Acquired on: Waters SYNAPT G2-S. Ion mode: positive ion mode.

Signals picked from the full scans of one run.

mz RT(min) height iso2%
199.063 1.86 4.0e3 -
218.945 1.86 3.5e3 -
409.181 1.86 3.4e3 -
443.231 1.86 3.1e3 -
412.038 1.86 2.8e3 -
363.103 1.86 2.7e3 -
401.059 1.86 2.4e3 -
369.127 1.86 2.4e3 -
165.091 1.86 2.4e3 -
304.100 1.86 1.8e3 -
391.017 1.86 1.8e3 -
419.031 1.86 1.7e3 -
257.074 1.86 1.7e3 -
985.635 1.86 1.6e3 -
693.459 1.86 1.6e3 -
401.264 1.86 1.4e3 -
171.066 1.86 1.3e3 -
176.070 1.88 6.5e3 -
130.065 1.88 5.8e3 -
321.129 1.88 3.5e3 -
374.083 1.88 2.6e3 -
154.072 1.88 1.7e3 -
1001.517 1.88 1.7e3 -
452.878 1.88 1.4e3 -
214.026 1.88 1.4e3 -
853.432 1.88 1.2e3 -
114.893 1.88 1.2e3 -
1117.714 1.88 1.0e3 -
305.013 1.89 8.0e3 -
376.888 1.89 2.3e3 -
151.039 1.89 1.9e3 -
957.490 1.89 1.8e3 -
1057.693 1.89 1.8e3 -
175.057 1.89 1.7e3 -
1015.668 1.89 1.6e3 -
809.531 1.89 1.5e3 -
467.222 1.89 1.4e3 -
393.056 1.89 1.4e3 -
737.360 1.89 1.2e3 -
897.584 1.89 1.1e3 -
293.054 1.89 1.1e3 -
298.345 1.89 1.0e3 -
283.031 1.91 4.3e3 -
319.164 1.91 3.6e3 -
365.155 1.91 3.5e3 -
339.299 1.91 3.5e3 -
342.083 1.91 3.4e3 -
1098.238 1.91 2.9e3 -
274.117 1.91 1.9e3 -
367.331 1.91 1.8e3 -
559.166 1.91 1.6e3 -
153.040 1.91 1.5e3 -
611.352 1.91 1.3e3 -
1077.305 1.91 1.3e3 -
533.340 1.91 1.3e3 -
251.044 1.91 1.3e3 -
898.726 1.91 1.2e3 -
702.413 1.91 1.2e3 -
463.263 1.91 1.1e3 -
1017.526 1.91 1.1e3 -
338.932 1.93 7.6e3 -
511.212 1.93 4.2e3 -
393.220 1.93 3.9e3 -
180.966 1.93 3.6e3 -
178.122 1.93 3.5e3 -
555.238 1.93 2.7e3 -
458.272 1.93 2.6e3 -
306.993 1.93 2.4e3 -
705.491 1.93 2.2e3 -
431.175 1.93 2.1e3 -
497.234 1.93 1.8e3 -
413.264 1.93 1.7e3 -
585.285 1.93 1.6e3 -
341.246 1.93 1.6e3 -
375.212 1.93 1.6e3 -
809.403 1.93 1.5e3 -
781.387 1.93 1.4e3 -
816.633 1.93 1.3e3 -
332.976 1.93 1.3e3 -
523.597 1.93 1.2e3 -
585.352 1.93 1.2e3 -
478.318 1.93 1.2e3 -
233.079 1.93 1.1e3 -
405.222 1.93 1.1e3 -
1105.579 1.93 1.1e3 -
467.186 1.95 4.9e3 -
322.959 1.95 3.6e3 -
516.539 1.95 3.0e3 -
663.450 1.95 2.6e3 -
825.413 1.95 1.6e3 -
599.264 1.95 1.6e3 -
340.930 1.95 1.5e3 -
542.562 1.95 1.5e3 -
339.187 1.95 1.5e3 -
289.040 1.95 1.5e3 -
382.253 1.95 1.4e3 -
571.597 1.95 1.4e3 -
332.304 1.95 1.4e3 -
1045.542 1.95 1.3e3 -
437.203 1.95 1.3e3 -
